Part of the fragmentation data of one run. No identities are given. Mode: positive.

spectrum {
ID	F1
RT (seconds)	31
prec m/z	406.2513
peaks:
    93.036 [32]
    95.016 [36]
    107.052 [31]
    109.031 [41]
    119.055 [26]
    130.047 [24]
    131.056 [28]
    135.052 [46]
    143.057 [44]
    145.077 [35]
    147.054 [49]
    149.073 [35]
    151.049 [30]
    159.055 [50]
    159.092 [30]
    161.071 [70]
    163.051 [59]
    163.087 [31]
    165.068 [64]
    175.054 [35]
    183.094 [25]
    187.091 [35]
    189.069 [35]
    201.107 [22]
    328.182 [24]
    359.133 [63]
    360.207 [50]
    373.151 [32]
    374.228 [23]
    375.168 [34]
    387.171 [46]
    388.233 [24]
    389.189 [28]
    404.171 [33]
    404.238 [91]
    406.251 [100]
}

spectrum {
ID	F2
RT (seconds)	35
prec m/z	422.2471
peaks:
    109.033 [5]
    119.055 [7]
    133.073 [7]
    145.074 [7]
    147.054 [5]
    151.047 [7]
    161.072 [7]
    163.050 [7]
    175.053 [7]
    177.066 [6]
    187.092 [5]
    191.082 [5]
    192.081 [7]
    205.093 [5]
    206.096 [6]
    207.105 [10]
    219.040 [6]
    220.113 [6]
    301.131 [5]
    330.231 [7]
    331.144 [8]
    358.228 [52]
    359.233 [8]
    361.216 [11]
    362.218 [5]
    370.234 [5]
    374.226 [7]
    376.239 [100]
    377.242 [13]
    378.246 [7]
    387.166 [5]
    389.186 [31]
    390.188 [11]
    420.235 [7]
    420.263 [7]
    422.250 [13]
}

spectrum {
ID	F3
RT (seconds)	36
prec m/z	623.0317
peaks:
    125.962 [4]
    289.929 [5]
    290.913 [4]
    291.926 [4]
    329.948 [4]
    331.942 [10]
    351.950 [7]
    353.946 [4]
    393.963 [19]
    395.961 [4]
    413.971 [13]
    415.965 [12]
    455.981 [16]
    457.978 [5]
    475.989 [19]
    477.986 [35]
    540.004 [88]
    541.005 [10]
    558.015 [28]
    559.017 [4]
    623.032 [100]
}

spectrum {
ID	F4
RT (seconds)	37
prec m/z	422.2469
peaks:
    93.036 [5]
    95.052 [3]
    107.055 [3]
    119.056 [5]
    133.073 [4]
    145.075 [4]
    147.052 [4]
    147.090 [4]
    149.070 [3]
    151.048 [4]
    161.070 [4]
    163.050 [3]
    165.065 [4]
    175.051 [5]
    175.088 [4]
    192.081 [7]
    193.086 [4]
    206.095 [7]
    207.105 [16]
    220.114 [6]
    248.149 [4]
    330.235 [4]
    358.227 [40]
    359.229 [8]
    361.212 [7]
    374.223 [8]
    376.239 [100]
    377.242 [33]
    378.250 [6]
    389.184 [8]
    390.190 [3]
    405.179 [5]
    420.267 [4]
    422.242 [7]
}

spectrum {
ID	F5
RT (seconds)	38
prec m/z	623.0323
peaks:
    269.923 [4]
    289.930 [6]
    290.913 [4]
    331.942 [9]
    351.950 [7]
    353.945 [4]
    393.963 [18]
    413.969 [11]
    415.967 [11]
    455.981 [16]
    457.977 [5]
    475.989 [20]
    477.985 [29]
    478.983 [4]
    540.003 [83]
    541.006 [8]
    558.015 [27]
    623.032 [100]
}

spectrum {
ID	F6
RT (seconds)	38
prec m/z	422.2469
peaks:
    95.051 [3]
    98.063 [5]
    105.038 [5]
    107.055 [6]
    119.056 [6]
    121.072 [8]
    123.050 [4]
    133.074 [8]
    145.073 [4]
    147.055 [3]
    150.100 [5]
    151.049 [12]
    157.076 [4]
    163.051 [4]
    164.119 [10]
    169.062 [6]
    175.087 [5]
    191.075 [4]
    192.080 [7]
    205.088 [5]
    206.098 [4]
    207.105 [7]
    220.152 [4]
    307.104 [4]
    358.226 [26]
    359.232 [4]
    361.212 [7]
    374.227 [9]
    376.239 [100]
    377.242 [27]
    378.249 [4]
    389.186 [19]
    390.187 [8]
    403.170 [4]
    420.198 [3]
    422.249 [9]
}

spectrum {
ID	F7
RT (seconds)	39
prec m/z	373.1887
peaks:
    105.035 [5]
    109.069 [6]
    119.057 [7]
    121.035 [8]
    121.073 [9]
    123.052 [6]
    133.073 [9]
    145.075 [5]
    147.054 [5]
    148.996 [5]
    149.070 [12]
    151.051 [10]
    153.066 [5]
    157.074 [10]
    159.055 [6]
    161.071 [10]
    163.050 [5]
    169.077 [9]
    171.094 [7]
    172.096 [6]
    173.075 [10]
    177.069 [6]
    183.092 [5]
    197.071 [8]
    209.114 [8]
    225.108 [6]
    275.110 [22]
    289.127 [16]
    297.977 [6]
    317.123 [24]
    317.980 [5]
    326.079 [5]
    357.156 [8]
    358.222 [5]
    371.173 [25]
    373.189 [100]
}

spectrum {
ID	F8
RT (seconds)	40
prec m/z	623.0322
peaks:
    269.922 [4]
    275.112 [4]
    289.930 [5]
    291.924 [4]
    331.943 [10]
    351.951 [8]
    353.947 [4]
    393.963 [19]
    395.959 [4]
    413.970 [13]
    415.965 [14]
    455.983 [17]
    457.977 [5]
    475.989 [18]
    477.985 [32]
    540.004 [87]
    541.006 [9]
    558.016 [26]
    623.032 [100]
}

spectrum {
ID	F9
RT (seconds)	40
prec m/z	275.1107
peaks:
    79.020 [5]
    91.019 [8]
    95.014 [4]
    105.037 [6]
    107.053 [8]
    109.038 [5]
    119.056 [8]
    121.036 [4]
    131.054 [4]
    133.076 [6]
    142.051 [5]
    143.055 [4]
    147.090 [5]
    149.067 [5]
    155.058 [5]
    157.074 [12]
    158.047 [7]
    159.057 [17]
    162.046 [4]
    169.081 [4]
    171.093 [4]
    173.073 [8]
    180.072 [4]
    185.075 [6]
    185.111 [5]
    187.052 [4]
    195.075 [5]
    199.093 [6]
    201.108 [6]
    212.924 [6]
    215.123 [27]
    227.031 [4]
    230.935 [6]
    242.195 [24]
    243.203 [4]
    275.111 [100]
}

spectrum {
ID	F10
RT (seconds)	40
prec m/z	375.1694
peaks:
    93.036 [9]
    95.015 [10]
    105.038 [8]
    107.054 [6]
    119.055 [6]
    123.051 [8]
    131.058 [9]
    133.073 [8]
    143.059 [6]
    145.073 [10]
    147.054 [7]
    147.091 [8]
    155.060 [8]
    157.075 [8]
    159.055 [9]
    161.072 [10]
    163.049 [9]
    165.067 [7]
    167.048 [6]
    169.079 [7]
    171.093 [9]
    177.069 [11]
    181.080 [8]
    183.093 [10]
    187.091 [6]
    197.107 [6]
    209.113 [7]
    213.106 [6]
    255.123 [6]
    275.109 [16]
    289.127 [9]
    301.133 [6]
    317.122 [25]
    358.231 [7]
    373.188 [41]
    375.168 [100]
}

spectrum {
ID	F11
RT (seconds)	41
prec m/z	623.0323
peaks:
    269.922 [4]
    289.931 [6]
    331.943 [10]
    351.950 [8]
    353.945 [4]
    393.963 [18]
    395.960 [4]
    413.970 [13]
    415.966 [13]
    455.981 [16]
    457.979 [5]
    475.989 [18]
    477.985 [33]
    478.984 [4]
    540.004 [89]
    541.006 [9]
    558.016 [28]
    623.032 [100]
}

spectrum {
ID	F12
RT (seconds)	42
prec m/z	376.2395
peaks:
    93.036 [20]
    95.051 [15]
    105.038 [20]
    107.054 [26]
    109.033 [23]
    117.041 [17]
    119.056 [23]
    121.070 [16]
    131.058 [20]
    133.073 [34]
    143.058 [28]
    145.075 [20]
    147.054 [22]
    155.060 [18]
    157.076 [32]
    159.055 [14]
    159.091 [15]
    161.071 [20]
    163.051 [27]
    169.079 [17]
    175.053 [16]
    177.069 [18]
    179.084 [15]
    183.094 [21]
    185.073 [15]
    187.052 [15]
    197.113 [15]
    203.086 [21]
    209.113 [21]
    255.121 [15]
    275.111 [25]
    317.124 [44]
    318.126 [17]
    358.232 [19]
    374.190 [24]
    376.240 [100]
}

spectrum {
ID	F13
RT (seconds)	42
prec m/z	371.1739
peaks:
    93.036 [7]
    105.040 [7]
    107.053 [7]
    108.058 [5]
    109.033 [7]
    133.072 [5]
    143.058 [10]
    147.053 [7]
    147.089 [8]
    157.076 [7]
    159.056 [8]
    159.091 [5]
    167.060 [6]
    169.077 [6]
    173.071 [9]
    175.092 [10]
    177.069 [7]
    179.079 [5]
    183.009 [5]
    183.095 [5]
    185.074 [8]
    185.110 [5]
    191.085 [5]
    203.125 [6]
    247.916 [11]
    275.110 [10]
    289.123 [5]
    317.121 [6]
    331.948 [5]
    343.137 [5]
    353.168 [9]
    369.163 [7]
    369.198 [8]
    371.175 [100]
}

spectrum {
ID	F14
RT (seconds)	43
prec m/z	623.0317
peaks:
    269.921 [4]
    289.929 [6]
    331.943 [11]
    351.950 [8]
    393.963 [20]
    395.957 [4]
    413.971 [13]
    415.966 [14]
    455.982 [17]
    457.980 [5]
    475.988 [19]
    477.984 [35]
    478.982 [4]
    540.004 [88]
    541.006 [11]
    558.015 [31]
    623.032 [100]
}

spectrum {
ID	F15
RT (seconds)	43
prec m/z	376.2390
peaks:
    105.037 [15]
    107.054 [23]
    119.055 [28]
    121.072 [13]
    131.058 [15]
    133.072 [19]
    143.059 [30]
    145.075 [14]
    147.055 [22]
    147.092 [15]
    155.059 [16]
    157.074 [17]
    159.055 [16]
    159.090 [28]
    161.071 [34]
    163.051 [16]
    163.086 [19]
    169.078 [24]
    171.056 [14]
    173.072 [25]
    173.110 [13]
    175.050 [16]
    177.028 [13]
    183.094 [20]
    185.112 [16]
    203.086 [12]
    209.110 [17]
    275.109 [24]
    289.127 [18]
    295.155 [15]
    317.122 [39]
    318.126 [19]
    359.175 [17]
    373.187 [14]
    374.184 [61]
    376.239 [100]
}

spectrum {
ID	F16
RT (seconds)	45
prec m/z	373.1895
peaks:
    119.055 [6]
    121.073 [5]
    133.073 [4]
    135.054 [4]
    145.036 [4]
    162.075 [6]
    163.050 [4]
    167.060 [4]
    173.073 [5]
    177.063 [4]
    193.074 [4]
    255.121 [5]
    269.918 [4]
    275.110 [5]
    289.129 [4]
    315.115 [4]
    315.150 [5]
    317.124 [53]
    337.167 [4]
    353.162 [4]
    355.177 [12]
    356.184 [5]
    357.154 [6]
    371.174 [19]
    371.209 [8]
    373.188 [100]
}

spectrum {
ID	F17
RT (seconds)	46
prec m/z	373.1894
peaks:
    95.014 [5]
    119.057 [5]
    120.947 [7]
    133.072 [4]
    137.066 [4]
    145.075 [6]
    147.055 [8]
    147.092 [6]
    148.052 [4]
    149.031 [5]
    149.070 [8]
    151.048 [5]
    157.077 [4]
    159.090 [4]
    175.094 [4]
    197.112 [5]
    213.107 [6]
    247.917 [5]
    283.121 [4]
    301.166 [7]
    315.147 [9]
    317.124 [42]
    318.128 [7]
    329.165 [4]
    329.200 [4]
    351.953 [4]
    355.174 [5]
    371.176 [30]
    373.191 [100]
}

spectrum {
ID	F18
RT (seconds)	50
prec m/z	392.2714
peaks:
    105.038 [16]
    107.054 [13]
    109.032 [19]
    110.028 [14]
    117.040 [19]
    121.035 [19]
    121.072 [20]
    123.050 [13]
    128.114 [21]
    133.072 [15]
    137.068 [13]
    145.075 [28]
    149.069 [16]
    151.048 [14]
    155.058 [12]
    159.055 [23]
    159.092 [25]
    161.035 [14]
    161.070 [25]
    165.067 [23]
    171.092 [22]
    173.072 [13]
    199.091 [17]
    203.052 [15]
    203.082 [12]
    213.104 [13]
    229.105 [12]
    276.143 [29]
    287.108 [31]
    344.148 [14]
    359.135 [23]
    362.188 [20]
    389.182 [20]
    390.188 [100]
    390.255 [16]
    392.266 [21]
}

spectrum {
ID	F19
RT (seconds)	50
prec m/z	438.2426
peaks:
    192.079 [5]
    206.098 [6]
    207.105 [13]
    276.145 [100]
    277.148 [19]
    346.225 [6]
    358.226 [10]
    359.232 [4]
    360.208 [25]
    361.211 [5]
    374.224 [5]
    392.234 [4]
}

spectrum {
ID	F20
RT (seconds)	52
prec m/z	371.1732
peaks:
    93.035 [9]
    100.936 [6]
    105.039 [9]
    107.058 [7]
    109.032 [8]
    119.057 [10]
    123.052 [9]
    135.053 [7]
    143.060 [8]
    145.070 [7]
    147.055 [7]
    158.079 [8]
    161.032 [9]
    175.085 [6]
    177.068 [9]
    187.090 [7]
    189.065 [8]
    199.086 [10]
    237.025 [8]
    248.108 [7]
    297.977 [7]
    313.932 [9]
    329.123 [11]
    341.158 [8]
    353.159 [10]
    355.180 [15]
    369.192 [12]
    371.172 [100]
}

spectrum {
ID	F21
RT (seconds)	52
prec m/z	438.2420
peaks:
    107.056 [5]
    121.035 [5]
    126.063 [5]
    131.057 [5]
    133.075 [5]
    135.051 [10]
    136.088 [5]
    137.065 [6]
    147.054 [7]
    151.084 [5]
    161.071 [5]
    163.056 [7]
    165.031 [5]
    171.090 [6]
    187.088 [5]
    192.079 [5]
    193.082 [5]
    203.087 [7]
    206.098 [11]
    207.106 [11]
    247.109 [5]
    257.102 [5]
    276.144 [100]
    277.148 [19]
    346.230 [11]
    348.211 [5]
    358.234 [14]
    359.233 [11]
    360.205 [31]
    373.188 [8]
    381.199 [5]
    392.240 [9]
    405.175 [10]
    435.188 [6]
    436.267 [6]
    436.300 [5]
}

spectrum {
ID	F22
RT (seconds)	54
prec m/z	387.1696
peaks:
    91.017 [8]
    105.038 [21]
    107.054 [9]
    109.070 [6]
    119.055 [7]
    133.072 [6]
    137.034 [8]
    145.074 [6]
    149.071 [8]
    159.054 [6]
    159.091 [10]
    163.049 [10]
    164.057 [6]
    181.074 [6]
    183.095 [6]
    188.022 [7]
    215.046 [20]
    257.062 [27]
    258.065 [12]
    275.110 [10]
    285.166 [6]
    299.147 [9]
    301.131 [10]
    327.142 [9]
    329.125 [39]
    341.124 [40]
    341.160 [8]
    343.140 [19]
    355.141 [34]
    357.152 [11]
    359.175 [12]
    369.153 [14]
    371.174 [17]
    385.149 [6]
    385.226 [6]
    387.168 [100]
}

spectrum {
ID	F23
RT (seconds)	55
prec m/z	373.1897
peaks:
    95.053 [4]
    107.052 [6]
    125.031 [7]
    131.057 [5]
    133.072 [9]
    145.073 [8]
    147.089 [8]
    157.077 [5]
    161.091 [5]
    163.049 [4]
    165.070 [6]
    173.072 [6]
    175.050 [5]
    195.093 [5]
    206.100 [4]
    247.918 [5]
    268.159 [4]
    269.920 [5]
    270.962 [6]
    299.150 [5]
    317.127 [6]
    355.180 [8]
    355.940 [5]
    371.174 [100]
    373.189 [98]
}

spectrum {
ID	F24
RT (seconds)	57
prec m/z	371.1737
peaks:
    81.034 [4]
    95.053 [4]
    105.038 [7]
    107.050 [3]
    121.070 [7]
    129.040 [3]
    133.070 [3]
    135.053 [4]
    143.061 [4]
    145.073 [5]
    147.089 [4]
    149.072 [6]
    161.072 [8]
    163.088 [3]
    189.068 [4]
    190.065 [3]
    247.915 [4]
    299.148 [4]
    307.985 [3]
    327.142 [3]
    353.165 [11]
    355.180 [4]
    369.159 [10]
    369.195 [5]
    371.174 [100]
}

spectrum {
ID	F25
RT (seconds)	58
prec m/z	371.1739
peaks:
    81.032 [8]
    95.050 [7]
    105.037 [13]
    116.031 [6]
    121.032 [9]
    121.071 [11]
    131.059 [6]
    133.072 [10]
    138.978 [5]
    145.076 [13]
    157.075 [8]
    161.070 [6]
    177.069 [7]
    185.077 [6]
    188.092 [7]
    189.068 [6]
    229.903 [9]
    253.144 [6]
    297.974 [7]
    299.149 [5]
    313.932 [6]
    327.152 [7]
    355.177 [10]
    369.162 [14]
    371.174 [100]
}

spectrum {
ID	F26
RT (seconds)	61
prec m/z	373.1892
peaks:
    93.036 [9]
    95.016 [4]
    105.038 [4]
    107.052 [5]
    119.057 [7]
    121.071 [5]
    123.054 [4]
    133.072 [7]
    135.053 [7]
    143.058 [6]
    145.075 [9]
    147.053 [5]
    149.069 [5]
    157.073 [4]
    159.056 [5]
    159.089 [5]
    163.088 [4]
    173.071 [6]
    187.092 [4]
    193.070 [4]
    195.062 [4]
    229.904 [5]
    247.917 [4]
    254.903 [5]
    313.128 [5]
    313.929 [4]
    339.179 [5]
    353.164 [4]
    355.177 [10]
    355.946 [5]
    357.191 [9]
    371.174 [34]
    373.189 [100]
}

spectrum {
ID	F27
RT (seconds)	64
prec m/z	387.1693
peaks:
    109.031 [8]
    128.115 [14]
    135.051 [8]
    137.069 [6]
    143.057 [7]
    145.076 [8]
    149.028 [6]
    156.067 [7]
    165.066 [9]
    185.070 [6]
    188.023 [12]
    189.031 [14]
    215.048 [20]
    225.023 [9]
    257.062 [26]
    258.072 [23]
    259.077 [6]
    275.110 [7]
    287.110 [12]
    299.148 [12]
    301.132 [7]
    313.128 [12]
    341.125 [100]
    341.164 [8]
    342.128 [7]
    343.142 [41]
    355.140 [37]
    355.183 [8]
    356.150 [13]
    357.151 [12]
    359.179 [8]
    369.156 [8]
    371.176 [17]
    385.154 [13]
    385.190 [10]
    387.169 [97]
}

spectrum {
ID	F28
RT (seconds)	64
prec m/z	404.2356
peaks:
    95.051 [3]
    105.037 [3]
    123.051 [3]
    192.080 [4]
    206.096 [6]
    207.103 [6]
    301.169 [4]
    330.227 [3]
    358.228 [100]
    359.231 [21]
    360.240 [4]
    373.154 [4]
    402.219 [5]
    404.233 [3]
}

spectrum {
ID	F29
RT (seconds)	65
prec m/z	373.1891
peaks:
    58.919 [5]
    105.038 [7]
    107.051 [7]
    119.054 [10]
    120.946 [5]
    129.042 [5]
    131.057 [10]
    133.073 [5]
    145.073 [6]
    147.090 [5]
    157.076 [9]
    161.105 [5]
    191.087 [5]
    195.062 [5]
    198.086 [5]
    213.114 [5]
    247.917 [10]
    285.932 [5]
    287.120 [5]
    289.133 [5]
    315.143 [6]
    329.945 [5]
    355.146 [5]
    371.172 [70]
    373.188 [100]
}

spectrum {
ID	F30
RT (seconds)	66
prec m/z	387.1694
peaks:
    91.021 [9]
    93.037 [9]
    109.033 [10]
    119.056 [9]
    121.071 [9]
    128.115 [23]
    135.052 [10]
    143.059 [13]
    155.060 [9]
    163.050 [10]
    164.997 [9]
    165.068 [16]
    185.073 [11]
    189.029 [10]
    203.082 [12]
    215.048 [17]
    217.066 [17]
    257.062 [15]
    258.068 [29]
    259.078 [11]
    287.111 [18]
    299.149 [10]
    313.127 [17]
    315.150 [16]
    327.140 [14]
    341.125 [87]
    343.140 [65]
    344.143 [15]
    355.144 [52]
    356.143 [18]
    357.156 [42]
    359.174 [10]
    369.157 [13]
    371.172 [17]
    385.157 [18]
    387.168 [100]
}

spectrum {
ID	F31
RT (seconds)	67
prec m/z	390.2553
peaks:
    95.013 [14]
    105.036 [23]
    107.054 [31]
    131.056 [21]
    137.069 [31]
    145.072 [17]
    147.089 [25]
    149.071 [16]
    153.064 [17]
    156.067 [15]
    157.074 [17]
    159.094 [18]
    161.071 [30]
    165.065 [35]
    167.056 [19]
    169.078 [34]
    175.049 [17]
    189.071 [16]
    205.063 [14]
    213.109 [16]
    215.049 [19]
    283.154 [20]
    317.161 [17]
    331.141 [25]
    343.142 [77]
    343.185 [17]
    344.144 [23]
    357.156 [21]
    358.162 [18]
    371.170 [43]
    372.180 [17]
    373.192 [22]
    387.173 [19]
    388.173 [32]
    388.211 [18]
    390.256 [100]
}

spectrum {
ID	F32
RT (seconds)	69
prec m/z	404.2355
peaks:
    95.052 [3]
    107.055 [4]
    119.056 [5]
    123.054 [3]
    133.075 [4]
    155.060 [3]
    157.076 [4]
    161.034 [4]
    161.071 [4]
    164.082 [3]
    169.076 [3]
    173.073 [4]
    177.070 [6]
    183.096 [5]
    191.074 [3]
    193.082 [5]
    206.099 [4]
    207.102 [6]
    220.113 [4]
    301.167 [3]
    346.228 [4]
    358.229 [100]
    359.230 [23]
    360.236 [3]
    369.157 [7]
    373.154 [3]
    385.154 [3]
    404.231 [3]
}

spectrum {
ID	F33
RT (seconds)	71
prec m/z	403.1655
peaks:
    95.051 [6]
    105.039 [4]
    119.055 [6]
    133.074 [6]
    145.076 [5]
    147.055 [5]
    147.089 [5]
    153.067 [5]
    159.052 [4]
    159.090 [4]
    163.049 [6]
    164.082 [6]
    164.958 [4]
    175.088 [5]
    187.054 [6]
    192.079 [5]
    205.098 [4]
    257.062 [6]
    287.110 [6]
    301.162 [7]
    315.142 [5]
    329.126 [6]
    330.127 [4]
    331.114 [5]
    341.193 [5]
    357.153 [4]
    358.227 [37]
    359.231 [14]
    369.158 [100]
    370.162 [15]
    371.141 [6]
    373.154 [8]
    385.151 [5]
    387.169 [4]
    401.161 [5]
    403.168 [20]
}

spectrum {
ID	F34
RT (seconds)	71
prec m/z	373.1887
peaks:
    123.049 [5]
    131.058 [8]
    134.076 [5]
    143.058 [5]
    145.074 [6]
    161.073 [7]
    162.072 [7]
    169.077 [8]
    203.048 [10]
    219.049 [5]
    224.157 [9]
    251.166 [6]
    270.959 [6]
    275.108 [11]
    310.207 [7]
    313.931 [7]
    315.144 [9]
    328.217 [9]
    329.218 [5]
    331.142 [8]
    332.145 [6]
    339.180 [8]
    355.175 [8]
    357.155 [16]
    371.171 [45]
    373.188 [100]
}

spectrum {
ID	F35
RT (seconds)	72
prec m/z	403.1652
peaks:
    91.019 [5]
    105.037 [5]
    119.054 [4]
    133.072 [5]
    155.012 [3]
    175.051 [5]
    185.111 [3]
    193.086 [6]
    203.047 [4]
    211.091 [5]
    221.063 [4]
    257.063 [12]
    271.113 [4]
    285.099 [4]
    301.161 [5]
    305.125 [4]
    311.115 [3]
    327.147 [4]
    329.126 [14]
    330.123 [4]
    340.219 [4]
    341.130 [5]
    343.140 [4]
    347.137 [6]
    358.227 [25]
    359.174 [4]
    359.229 [9]
    369.157 [100]
    370.162 [12]
    371.131 [5]
    371.176 [9]
    373.155 [5]
    373.191 [4]
    401.151 [5]
    401.190 [9]
    403.166 [23]
}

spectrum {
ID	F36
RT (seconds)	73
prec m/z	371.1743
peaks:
    95.054 [6]
    109.068 [7]
    135.055 [8]
    143.059 [10]
    145.074 [11]
    159.092 [7]
    169.077 [6]
    176.087 [6]
    177.067 [7]
    199.125 [5]
    247.914 [6]
    251.913 [5]
    271.119 [5]
    271.927 [6]
    297.980 [6]
    301.131 [5]
    308.994 [6]
    314.138 [5]
    328.214 [21]
    331.138 [12]
    353.162 [7]
    369.162 [19]
    371.173 [100]
}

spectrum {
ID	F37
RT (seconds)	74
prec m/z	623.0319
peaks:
    269.922 [4]
    287.933 [4]
    289.928 [5]
    331.942 [9]
    351.949 [8]
    393.962 [18]
    395.959 [4]
    413.970 [12]
    415.966 [13]
    455.981 [16]
    457.979 [5]
    475.990 [18]
    477.986 [31]
    540.004 [81]
    541.005 [10]
    558.015 [27]
    623.032 [100]
}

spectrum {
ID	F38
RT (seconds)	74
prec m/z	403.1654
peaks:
    105.036 [7]
    115.928 [8]
    119.055 [7]
    121.072 [8]
    145.073 [13]
    157.076 [7]
    160.083 [5]
    161.072 [9]
    163.045 [5]
    173.004 [6]
    177.068 [8]
    201.073 [6]
    205.097 [6]
    257.066 [11]
    287.110 [6]
    289.093 [9]
    301.130 [7]
    301.166 [11]
    303.114 [10]
    329.125 [6]
    331.172 [5]
    343.181 [7]
    356.180 [6]
    357.125 [6]
    358.226 [37]
    359.175 [9]
    359.234 [9]
    369.159 [100]
    370.161 [18]
    371.143 [6]
    371.172 [11]
    373.150 [7]
    375.171 [5]
    386.181 [11]
    401.151 [7]
    401.187 [5]
}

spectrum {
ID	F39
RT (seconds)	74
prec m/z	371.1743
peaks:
    105.041 [4]
    119.055 [11]
    133.073 [5]
    135.051 [3]
    143.057 [3]
    145.075 [4]
    147.055 [4]
    151.049 [4]
    156.065 [4]
    157.074 [5]
    173.071 [4]
    177.066 [5]
    201.110 [3]
    245.924 [3]
    297.137 [5]
    313.929 [4]
    327.148 [3]
    328.218 [8]
    341.161 [5]
    343.180 [3]
    355.177 [3]
    369.158 [10]
    371.173 [100]
}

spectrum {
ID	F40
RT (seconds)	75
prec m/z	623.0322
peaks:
    289.929 [5]
    290.914 [4]
    291.924 [4]
    329.947 [4]
    331.942 [10]
    333.938 [4]
    351.950 [8]
    353.946 [4]
    373.956 [4]
    393.962 [19]
    395.957 [4]
    413.969 [12]
    415.965 [11]
    455.981 [18]
    457.978 [5]
    475.989 [20]
    477.984 [33]
    478.983 [4]
    540.004 [87]
    541.006 [10]
    558.015 [28]
    623.032 [100]
}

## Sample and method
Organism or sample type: Sarcophyton trocheliophorum
Mass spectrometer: maXis
Extract: dichloromethane-methanol (1:1)
Latitude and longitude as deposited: 7.18 N, 134.36 E
Method: C18 reverse phase, ESI positive, maXis
Material: soft coral tissue, dried
Title: Sarcophyton coral samples from Palau
Keywords: coral
Repository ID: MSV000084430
